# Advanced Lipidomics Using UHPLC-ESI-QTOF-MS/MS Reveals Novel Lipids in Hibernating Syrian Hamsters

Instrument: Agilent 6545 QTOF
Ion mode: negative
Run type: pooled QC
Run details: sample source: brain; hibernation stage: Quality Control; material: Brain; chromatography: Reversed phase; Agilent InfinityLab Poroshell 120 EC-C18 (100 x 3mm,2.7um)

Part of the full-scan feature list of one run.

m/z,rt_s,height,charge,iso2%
842.591,693,1.7e4,-,-
818.575,693,6.8e3,1,-
872.638,694,3.1e4,-,-
676.586,694,8.3e3,1,12
954.640,694,7.9e3,1,21
772.630,695,6.9e4,1,11
423.419,695,2.1e4,1,5
832.651,695,1.7e4,1,-
843.595,695,8.5e3,1,20
808.606,695,1.8e4,1,39
851.592,695,8.9e3,-,-
744.555,696,1.9e5,1,9
826.557,696,3.2e4,1,15
775.597,696,2.9e4,-,-
908.560,696,1.1e4,1,20
798.646,696,5.9e4,1,12
835.626,696,2.2e4,1,22
834.622,696,1.9e4,-,-
858.666,696,1.5e4,1,17
714.543,696,1.1e4,1,11
916.655,696,1.1e4,1,21
459.325,696,1.1e4,-,-
877.606,696,7.6e3,1,20
890.640,697,2.6e5,1,16
861.641,697,1.7e4,-,-
677.536,697,7.7e3,1,17
776.560,697,3.7e4,1,-
858.562,697,6.7e3,1,-
626.572,698,1.1e5,1,8
770.570,698,8.5e4,1,11
866.672,698,4.0e4,1,16
869.648,698,1.7e4,-,-
852.574,698,1.6e4,1,15
842.625,698,1.5e4,1,-
629.546,698,1.0e4,1,9
806.650,698,9.2e3,1,-
834.562,698,7.9e3,1,18
784.630,698,4.7e4,1,11
820.607,698,1.6e4,1,41
844.645,698,1.3e4,1,-
870.664,699,3.7e4,1,-
810.646,699,1.7e5,1,12
873.642,699,5.2e4,1,13
848.625,699,2.8e4,1,11
740.559,699,1.3e4,1,13
952.670,699,1.2e4,1,23
924.639,699,9.5e3,1,-
551.483,699,6.9e3,1,-
801.609,700,6.6e4,1,12
283.263,700,2.5e5,1,-
908.649,700,2.4e4,1,19
465.306,700,1.9e4,-,-
794.569,700,7.3e3,-,-
702.603,700,7.0e3,1,-
255.232,701,1.4e5,-,-
638.572,702,9.2e4,1,8
816.657,702,8.1e4,1,13
623.573,702,3.0e4,1,10
792.612,702,2.5e4,1,42
824.661,702,1.9e4,1,-
756.635,702,1.7e4,1,13
614.528,702,9.3e3,1,30
860.638,702,8.3e3,-,-
898.658,702,8.2e3,1,-
692.545,702,7.1e3,1,-
819.634,703,3.5e4,1,16
141.016,703,2.9e4,1,-
641.547,703,1.7e4,1,10
689.536,703,7.9e3,1,-
842.671,703,3.0e4,1,14
782.651,703,6.7e3,1,-
892.655,704,9.0e4,1,15
112.985,704,1.1e4,-,-
683.525,704,4.3e4,1,12
804.591,704,2.9e4,1,14
836.658,704,7.6e3,1,-
796.584,704,7.1e3,1,-
817.604,705,3.2e4,1,-
793.559,705,7.2e3,-,-
752.559,705,1.8e4,-,-
820.580,705,1.0e4,1,23
778.577,706,4.5e5,1,13
860.579,706,8.6e4,1,14
942.581,706,2.9e4,1,17
854.672,706,2.4e4,1,15
857.649,706,9.9e3,1,-
529.463,707,1.9e6,1,7
709.541,707,8.0e4,1,11
843.619,707,3.8e4,1,15
1024.584,707,1.2e4,1,17
118.923,707,1.1e4,-,-
830.627,707,1.1e4,1,-
819.577,707,7.8e3,-,-
802.574,707,8.0e3,1,-
664.587,708,1.5e4,1,13
702.543,708,1.1e4,-,-
868.687,708,8.5e3,1,-
409.276,708,3.6e4,1,10
311.294,708,7.6e3,-,-
467.302,709,9.0e4,1,-
892.566,709,2.4e4,1,14
786.645,709,1.6e4,1,13
974.568,709,9.2e3,1,-
849.640,709,8.5e3,1,18
869.635,709,7.7e3,-,-
690.603,709,7.5e3,1,-
848.637,709,6.8e3,-,-
728.560,709,5.6e5,1,9
727.552,709,1.9e5,-,-
810.563,709,7.5e4,1,11
812.661,709,1.8e4,1,-
659.525,710,2.2e4,1,-
627.519,710,4.2e4,1,8
1528.213,710,2.4e4,1,51
824.664,711,2.3e6,1,14
798.648,711,6.9e5,1,13
884.684,711,4.9e5,1,15
887.659,711,2.8e5,1,14
861.643,711,1.8e5,1,20
858.668,711,1.6e5,1,-
1554.230,711,1.3e5,1,49
1580.246,711,1.2e5,1,53
938.655,711,6.0e4,1,-
834.623,711,4.5e4,1,52
940.668,711,3.0e4,1,17
1650.331,711,2.5e4,1,53
984.644,711,1.9e4,1,24
1624.315,711,1.7e4,1,57
912.638,711,1.6e4,1,22
956.613,711,1.5e4,1,-
1108.932,711,8.5e3,1,30
754.576,711,4.4e5,1,11
860.640,711,1.5e5,-,-
966.686,711,7.1e4,1,16
880.649,711,9.4e3,1,-
906.664,712,2.8e4,1,27
685.541,712,1.1e5,1,10
822.601,712,1.1e4,1,-
653.537,713,4.0e5,1,-
836.579,713,5.0e4,1,16
1048.688,713,1.1e4,1,-
832.643,713,9.4e3,1,-
988.666,713,7.2e3,1,23
527.482,713,3.4e4,1,-
437.435,713,2.0e4,1,-
521.367,713,1.9e4,1,18
407.281,713,1.8e4,1,-
918.581,713,1.4e4,1,23
469.302,713,9.3e3,-,-
757.586,713,7.9e3,-,-
629.491,713,7.5e3,1,35
479.323,714,1.5e5,1,12
579.393,714,7.1e4,1,20
679.507,714,2.3e4,1,-
507.353,714,1.3e4,1,18
118.923,714,7.3e3,-,-
291.199,714,6.8e3,1,-
703.553,714,1.3e6,1,11
652.589,714,1.0e6,1,10
655.562,714,1.0e5,1,8
628.543,714,3.6e4,1,38
592.566,714,3.4e4,1,8
862.595,714,9.3e3,1,-
876.838,714,7.8e3,1,-
780.591,715,4.8e4,1,13
681.573,715,1.6e4,-,-
868.690,715,1.3e6,1,16
678.604,715,1.7e5,1,11
844.645,715,1.3e5,1,42
679.551,715,9.5e4,1,-
950.692,715,9.5e4,1,15
1032.694,715,1.8e4,1,23
968.651,715,9.4e3,1,-
940.619,715,7.5e3,1,-
808.668,716,3.1e5,1,12
871.685,716,2.8e5,1,-
842.673,716,7.2e4,1,-
922.660,716,3.9e4,1,28
782.651,716,1.6e4,1,14
818.627,716,7.4e3,1,42
953.694,716,3.3e4,-,-
1035.696,716,1.1e4,-,-
527.446,717,5.1e4,1,-
800.663,718,4.1e5,1,12
826.678,718,3.5e5,1,14
704.620,718,3.0e5,1,10
860.683,718,1.1e5,1,-
886.699,718,9.0e4,1,14
863.658,718,8.8e4,1,17
889.674,718,5.0e4,1,18
836.638,718,5.0e4,1,-
862.658,718,4.5e4,-,-
942.685,718,3.2e4,1,15
968.701,718,2.6e4,1,19
707.594,718,2.2e4,1,12
772.585,718,2.0e4,1,13
914.654,718,1.4e4,1,16
940.669,718,1.3e4,1,-
882.664,718,9.5e3,1,-
908.682,718,9.5e3,1,24
758.591,718,9.2e3,1,18
644.598,718,9.1e3,1,-
1024.688,718,7.3e3,1,-
838.677,719,9.3e4,1,13
874.658,719,5.2e4,-,-
803.626,719,4.3e4,1,14
798.601,719,2.7e4,1,-
898.697,719,1.7e4,1,-
742.574,719,1.4e4,1,11
956.659,719,9.9e3,1,30
812.663,719,3.5e5,1,13
875.659,719,9.2e4,1,12
848.640,719,6.4e4,1,36
829.641,719,5.2e4,1,12
954.688,719,2.8e4,1,-
901.673,719,2.2e4,1,14
768.590,719,1.5e4,1,13
421.297,719,1.4e4,-,-
926.656,719,1.4e4,1,-
894.666,719,1.3e4,1,19
900.672,719,1.2e4,-,-
832.616,719,8.6e3,1,-
1036.695,719,8.0e3,1,-
980.017,720,5.7e5,-,-
729.567,720,9.7e3,1,-
806.605,720,4.2e4,1,13
888.609,720,8.0e3,1,37
654.603,721,5.1e4,1,10
1002.752,721,7.5e3,1,-
870.705,721,3.6e5,1,-
873.683,721,1.1e5,1,-
846.660,721,8.1e4,1,-
810.683,721,8.1e4,1,-
844.688,721,5.6e4,1,-
680.619,721,3.7e4,1,10
952.706,721,3.2e4,1,-
924.675,721,2.6e4,1,37
820.643,721,1.2e4,1,41
1034.709,721,9.4e3,1,-
970.664,721,7.7e3,1,-
667.551,721,7.4e3,1,-
657.578,721,6.7e3,1,-
784.666,722,1.2e4,1,-
711.557,722,6.2e4,1,-
473.399,722,5.7e4,1,-
882.703,723,2.8e4,1,18
724.645,723,1.7e4,1,12
845.634,723,1.3e4,-,-
698.629,723,1.0e4,1,15
859.663,723,8.6e3,1,30
858.659,723,8.2e3,-,-
822.680,723,7.6e3,1,-
885.680,723,7.4e3,-,-
981.019,723,1.2e5,-,-
692.620,723,9.6e4,1,10
666.603,723,4.1e4,1,16
874.703,723,2.6e4,-,-
856.687,723,2.2e4,1,-
695.594,723,1.6e4,1,12
955.709,723,1.2e4,-,-
669.578,723,1.2e4,1,17
668.574,723,8.2e3,-,-
662.608,723,7.4e3,1,-
778.599,723,6.8e3,-,-
746.591,723,6.7e3,1,-
832.641,723,6.7e3,1,44
713.572,724,1.2e5,1,10
706.635,724,2.3e4,1,13
367.357,724,1.4e4,1,-
689.527,724,7.4e3,1,41
651.604,725,1.8e4,1,12
956.707,725,7.6e3,1,24
814.677,725,6.5e4,1,13
850.654,725,1.8e4,1,-
875.703,725,1.1e4,-,-
852.692,726,3.7e4,1,15
731.582,726,3.1e4,1,13
451.451,726,2.9e4,1,6
920.597,726,2.0e4,1,16
986.757,726,1.6e4,1,24
877.673,726,1.4e4,1,17
777.614,726,1.1e4,-,-
718.634,726,9.2e3,1,16
912.713,726,7.8e3,1,21
1002.599,726,7.3e3,1,23
915.688,726,7.0e3,1,24
756.592,726,2.8e5,1,10
889.674,726,1.3e5,1,13
838.594,726,5.6e4,1,12
1012.773,726,1.4e4,1,22
1584.275,726,8.8e3,1,54
986.659,726,8.6e3,1,26
1028.768,726,7.1e3,1,-
958.628,726,7.1e3,1,25
826.679,727,5.6e5,1,14
782.607,727,1.4e5,1,10
862.655,727,1.3e5,1,44
886.699,727,1.2e5,1,15
687.556,727,5.3e4,1,-
968.701,727,4.1e4,1,16
864.611,727,2.7e4,1,16
940.670,727,2.5e4,1,17
908.680,727,1.6e4,1,-
1050.703,727,1.1e4,1,20
990.682,727,7.0e3,1,20
1072.686,727,6.8e3,1,22
637.540,727,2.0e4,1,13
946.612,727,1.1e4,1,21
775.612,728,4.0e4,1,-
381.372,728,8.9e3,-,-
663.556,728,7.9e4,1,9
655.551,728,6.3e4,1,-
808.621,728,1.3e4,1,15
277.183,729,9.5e3,-,-
858.702,729,6.9e3,1,-
657.523,729,2.0e4,1,39
681.568,730,2.9e5,-,-
281.248,730,1.5e4,1,-
638.608,730,7.7e3,1,-
896.718,730,7.1e3,1,19
870.704,730,1.1e5,1,13
846.659,730,2.2e4,1,39
873.680,730,1.6e4,1,18
708.587,730,1.5e4,-,-
810.682,731,2.4e4,1,14
952.706,731,1.2e4,1,17
706.637,731,2.1e6,1,12
709.612,731,2.5e5,1,10
682.589,731,1.6e5,1,34
760.607,731,8.7e4,1,9
646.614,731,5.5e4,1,11
778.590,731,1.3e4,1,-
806.596,731,1.2e4,1,-
730.645,731,9.2e3,1,-
930.885,731,6.9e3,1,28
656.573,731,6.9e3,1,38
680.620,732,1.0e5,1,-
689.571,732,1.0e4,1,16
828.693,733,1.0e5,1,13
864.669,733,2.5e4,1,41
888.714,733,2.4e4,1,16
891.689,733,1.4e4,1,18
970.716,733,9.4e3,1,18
831.656,734,2.4e4,1,17
857.672,734,1.6e4,1,16
555.513,734,1.1e4,1,-
834.633,734,6.8e3,1,20
840.692,734,1.3e4,1,15
770.606,734,9.5e3,1,14
796.622,734,9.3e3,1,18
395.388,735,1.1e4,-,-
872.719,737,4.1e4,1,17
964.773,737,1.6e4,1,18
848.674,737,1.3e4,1,45
875.695,737,1.1e4,1,-
812.697,737,9.6e3,1,15
465.466,737,2.0e4,1,6
990.788,737,7.5e3,1,18
708.651,738,1.3e5,1,10
711.625,738,1.9e4,1,11
684.605,738,9.9e3,1,47
762.622,738,8.0e3,1,14
682.634,738,1.4e4,1,-
715.588,739,4.8e4,1,26
720.651,739,3.8e4,1,12
723.626,739,8.2e3,1,-
726.661,740,1.3e4,1,11
694.635,740,3.7e4,1,16
697.610,740,8.9e3,1,16
784.621,742,2.7e4,1,12
810.637,742,1.5e4,1,17
866.623,742,6.7e3,1,17
691.588,744,8.9e4,1,10
665.572,744,3.2e4,1,12
667.543,744,7.6e3,1,42
423.419,745,8.5e3,-,-
709.598,746,5.4e4,1,11
683.582,746,1.9e4,1,-
685.555,746,6.8e3,1,47
735.613,746,1.1e4,1,-
718.590,746,6.7e3,1,-
992.804,748,1.4e4,1,22
966.788,748,6.9e3,1,26
734.666,748,6.8e3,1,23
479.483,749,1.9e4,1,7
708.651,749,5.4e4,1,17
711.624,749,1.2e4,1,14
710.666,757,1.0e4,1,14
754.692,758,9.2e3,1,15
493.498,760,9.8e3,1,8
693.603,762,2.6e4,1,12
719.618,762,2.1e4,1,13
737.629,763,1.2e4,1,13
507.513,773,8.1e3,1,10
738.697,776,7.4e3,1,14
782.723,777,7.7e3,1,20
339.199,831,1.4e4,-,-
256.235,872,2.4e4,-,-
311.167,883,1.6e4,-,-
982.021,966,1.8e4,-,-
